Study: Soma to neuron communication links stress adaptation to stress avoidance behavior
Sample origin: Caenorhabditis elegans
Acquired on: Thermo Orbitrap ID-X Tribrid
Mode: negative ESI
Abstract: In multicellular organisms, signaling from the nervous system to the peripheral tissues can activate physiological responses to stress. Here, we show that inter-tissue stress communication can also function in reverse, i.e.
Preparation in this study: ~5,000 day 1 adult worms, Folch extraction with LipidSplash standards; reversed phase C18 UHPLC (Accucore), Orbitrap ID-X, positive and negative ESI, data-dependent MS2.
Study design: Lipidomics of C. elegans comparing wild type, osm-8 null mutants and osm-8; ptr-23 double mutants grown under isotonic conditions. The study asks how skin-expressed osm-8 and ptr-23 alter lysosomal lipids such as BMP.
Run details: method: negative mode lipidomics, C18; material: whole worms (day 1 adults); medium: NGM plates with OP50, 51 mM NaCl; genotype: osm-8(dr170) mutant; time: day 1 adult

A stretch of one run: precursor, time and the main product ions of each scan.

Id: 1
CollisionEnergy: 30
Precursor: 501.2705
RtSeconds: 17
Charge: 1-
masses: [59.0139,83.0924,129.8315,453.3962]
heights: [100,56,51,52]

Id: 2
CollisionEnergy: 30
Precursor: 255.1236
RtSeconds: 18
masses: [173.0462,255.1235]
heights: [66,100]

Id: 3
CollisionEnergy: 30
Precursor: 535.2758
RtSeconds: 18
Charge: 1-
masses: [61.9882,103.6609,107.6372,121.0300,219.5733,299.4384]
heights: [100,66,67,63,73,74]

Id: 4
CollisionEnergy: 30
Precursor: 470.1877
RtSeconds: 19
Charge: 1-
masses: [61.9884,127.8456,180.9184,207.1912,250.9641,287.2603]
heights: [100,29,26,24,26,28]

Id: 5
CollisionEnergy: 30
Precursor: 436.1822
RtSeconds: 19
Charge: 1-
masses: [61.0869,61.9881,67.5314,78.7308,100.5997,103.8026,112.8395]
heights: [20,100,20,24,22,21,27]

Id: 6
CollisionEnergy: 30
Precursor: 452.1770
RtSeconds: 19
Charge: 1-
masses: [61.9848,61.9883,93.0091,115.9064,148.8565,183.8374,310.6850]
heights: [18,100,18,17,18,19,18]

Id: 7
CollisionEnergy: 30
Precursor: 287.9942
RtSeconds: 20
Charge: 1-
masses: [59.0136,97.8716,203.9727,227.9741]
heights: [100,9,12,16]

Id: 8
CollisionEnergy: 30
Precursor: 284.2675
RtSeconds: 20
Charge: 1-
masses: [202.9873,247.9665,264.8135,275.2899,284.2669]
heights: [12,10,8,9,100]

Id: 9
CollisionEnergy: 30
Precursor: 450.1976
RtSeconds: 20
masses: [57.3077,61.9883,109.2699,173.4247,183.9323,254.4494,298.9354]
heights: [25,100,25,26,25,28,25]

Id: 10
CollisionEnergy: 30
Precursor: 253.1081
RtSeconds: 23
masses: [143.9376,209.1544]
heights: [34,100]

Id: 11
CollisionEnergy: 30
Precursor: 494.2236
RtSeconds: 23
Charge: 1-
masses: [59.0139,61.9883,123.8880,150.1157]
heights: [33,100,18,20]

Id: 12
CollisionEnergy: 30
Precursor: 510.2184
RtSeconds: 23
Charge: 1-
masses: [61.9881,65.3055,79.3053,96.4461,180.5980]
heights: [100,18,20,17,18]

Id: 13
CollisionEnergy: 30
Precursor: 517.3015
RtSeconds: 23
masses: [59.0138,61.9881,121.8399,272.2867,512.5446]
heights: [100,68,60,62,57]

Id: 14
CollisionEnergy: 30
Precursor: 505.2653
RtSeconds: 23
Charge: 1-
masses: [59.0139,61.9883,69.3904,72.6080,100.9334]
heights: [82,100,50,53,52]

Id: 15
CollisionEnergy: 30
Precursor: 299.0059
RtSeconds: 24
masses: [52.9996,59.0139,102.9650,217.0033]
heights: [10,21,9,100]

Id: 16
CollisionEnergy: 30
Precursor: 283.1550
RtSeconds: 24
masses: [250.0183]
heights: [100]

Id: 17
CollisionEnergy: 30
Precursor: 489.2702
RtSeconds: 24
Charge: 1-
masses: [59.0139,61.9882,65.2871,77.3374,95.6424,431.2151]
heights: [100,65,33,33,42,32]

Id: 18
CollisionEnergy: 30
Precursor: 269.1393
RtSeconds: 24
masses: [170.8871]
heights: [100]

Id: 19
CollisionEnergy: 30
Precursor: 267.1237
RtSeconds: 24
masses: [227.2304]
heights: [100]

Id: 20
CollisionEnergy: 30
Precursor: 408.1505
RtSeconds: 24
masses: [61.9883,203.8597,260.7939,277.2072]
heights: [100,21,21,26]

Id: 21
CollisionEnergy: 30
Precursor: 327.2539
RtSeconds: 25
masses: [59.0137,65.2176,65.4484,97.6201,152.6884,165.0256,327.2570]
heights: [69,52,51,52,49,48,100]

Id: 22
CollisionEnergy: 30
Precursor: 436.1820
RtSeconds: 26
masses: [50.9206,51.2607,61.9883,83.2823,96.2634,132.5663,233.8802,280.5962,311.4082]
heights: [22,20,100,20,18,18,18,21,19]

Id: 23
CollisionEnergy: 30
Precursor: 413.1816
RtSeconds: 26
masses: [50.0634,59.0138,62.0808,199.8220,251.8580]
heights: [27,100,30,29,31]

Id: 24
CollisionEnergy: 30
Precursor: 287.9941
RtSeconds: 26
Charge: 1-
masses: [56.2502,59.0138,67.5840,127.4808,227.9748]
heights: [10,100,10,9,12]

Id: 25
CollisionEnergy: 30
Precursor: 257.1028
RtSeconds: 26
masses: [87.0092,257.1067]
heights: [100,98]

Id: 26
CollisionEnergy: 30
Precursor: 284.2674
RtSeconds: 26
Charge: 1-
masses: [59.0139,202.9874,224.1473,281.9658,284.2669]
heights: [10,10,9,10,100]

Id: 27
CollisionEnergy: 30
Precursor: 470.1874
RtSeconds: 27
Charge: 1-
masses: [50.3091,61.9884,368.1171]
heights: [24,100,23]

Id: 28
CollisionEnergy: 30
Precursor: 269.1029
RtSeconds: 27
masses: [66.9205]
heights: [100]

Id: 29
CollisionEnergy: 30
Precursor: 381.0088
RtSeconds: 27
masses: [61.9883,142.0941,177.9979,217.0027,245.7572,245.7914]
heights: [16,14,14,100,15,15]

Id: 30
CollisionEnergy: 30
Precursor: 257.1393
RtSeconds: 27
masses: [56.8996,60.9449,71.9268,87.0085,155.0715,218.0850,218.1142,257.1410]
heights: [31,29,31,46,41,36,31,100]

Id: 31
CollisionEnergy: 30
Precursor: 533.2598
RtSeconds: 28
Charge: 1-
masses: [59.0139,61.9882,263.2126,392.9725,415.6576,461.4976]
heights: [92,100,69,76,84,78]

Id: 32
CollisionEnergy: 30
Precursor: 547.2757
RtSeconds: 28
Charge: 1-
masses: [61.9884,75.0574,113.0604,433.0692]
heights: [100,64,72,62]

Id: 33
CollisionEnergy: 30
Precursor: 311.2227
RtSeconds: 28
masses: [188.1208,311.2213]
heights: [47,100]

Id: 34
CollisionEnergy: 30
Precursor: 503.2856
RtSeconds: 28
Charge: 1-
masses: [59.0139,120.0598,189.0996,396.4660]
heights: [100,41,43,40]

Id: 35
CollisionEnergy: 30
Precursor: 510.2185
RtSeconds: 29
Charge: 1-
masses: [61.9882,72.6871,139.9424,356.5363,392.0024]
heights: [100,21,19,21,19]

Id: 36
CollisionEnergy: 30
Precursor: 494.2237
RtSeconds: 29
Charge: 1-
masses: [61.9883,74.8413,87.9030,126.5168,213.5610,414.0361]
heights: [100,16,18,16,17,18]

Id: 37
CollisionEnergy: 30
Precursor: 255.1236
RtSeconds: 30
masses: [173.0459]
heights: [100]

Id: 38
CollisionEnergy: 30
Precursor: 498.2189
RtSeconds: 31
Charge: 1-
masses: [61.9884,90.4921,105.6190,166.9376,258.9192]
heights: [100,24,23,25,25]

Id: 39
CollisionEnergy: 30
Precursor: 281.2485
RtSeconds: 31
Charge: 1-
masses: [121.9727,281.2486]
heights: [1,100]

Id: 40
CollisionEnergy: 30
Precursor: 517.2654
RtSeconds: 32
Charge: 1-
masses: [59.0140,61.9884,266.8399,372.9441]
heights: [100,63,51,42]

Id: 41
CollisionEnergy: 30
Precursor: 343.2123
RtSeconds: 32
masses: [59.0141,87.0092,183.0680,339.2866]
heights: [100,47,33,31]

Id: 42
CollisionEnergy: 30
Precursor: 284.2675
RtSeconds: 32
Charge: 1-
masses: [54.7402,59.8857,84.9576,91.0972,100.1446,116.4671,144.5899,212.7023,284.2683]
heights: [8,9,12,10,8,9,10,10,100]

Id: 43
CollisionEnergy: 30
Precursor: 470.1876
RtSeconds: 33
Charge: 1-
masses: [61.9883,64.4355,75.3222,78.2416,83.6626,104.9168,148.2139,151.0510]
heights: [100,22,24,22,23,23,23,26]

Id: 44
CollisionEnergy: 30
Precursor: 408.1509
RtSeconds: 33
masses: [61.9884,76.9476,88.0837,132.0703,222.0552,271.7238,294.7976]
heights: [100,26,28,33,30,29,34]

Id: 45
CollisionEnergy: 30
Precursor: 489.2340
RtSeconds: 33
masses: [59.0139,61.9883,86.9303,87.0086,89.0638,216.7919,387.7352,481.1460]
heights: [100,95,51,63,55,62,56,51]

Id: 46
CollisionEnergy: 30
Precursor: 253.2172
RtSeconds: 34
masses: [209.1556,253.2171]
heights: [36,100]

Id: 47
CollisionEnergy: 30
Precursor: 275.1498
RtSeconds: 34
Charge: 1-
masses: [59.0140,99.0454,275.1519]
heights: [93,42,100]

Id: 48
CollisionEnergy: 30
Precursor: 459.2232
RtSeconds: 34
masses: [59.0138,61.9881,77.0528,182.1615,183.1082,262.3206,332.9098,459.2269]
heights: [100,41,31,25,28,26,25,60]

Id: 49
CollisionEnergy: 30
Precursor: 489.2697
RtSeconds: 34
masses: [59.0139,61.9884,75.7305,78.4313,131.2113,164.3481,187.9055,302.5284]
heights: [81,100,52,49,54,62,59,60]

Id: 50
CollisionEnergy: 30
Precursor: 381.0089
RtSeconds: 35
masses: [63.4458,72.8174,74.7080,84.0273,93.6836,166.2470,217.0037]
heights: [24,20,23,23,21,24,100]

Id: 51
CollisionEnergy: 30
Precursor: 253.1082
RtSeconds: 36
masses: [72.6189,97.1375,123.1893,209.1544,217.8506]
heights: [23,22,21,100,50]
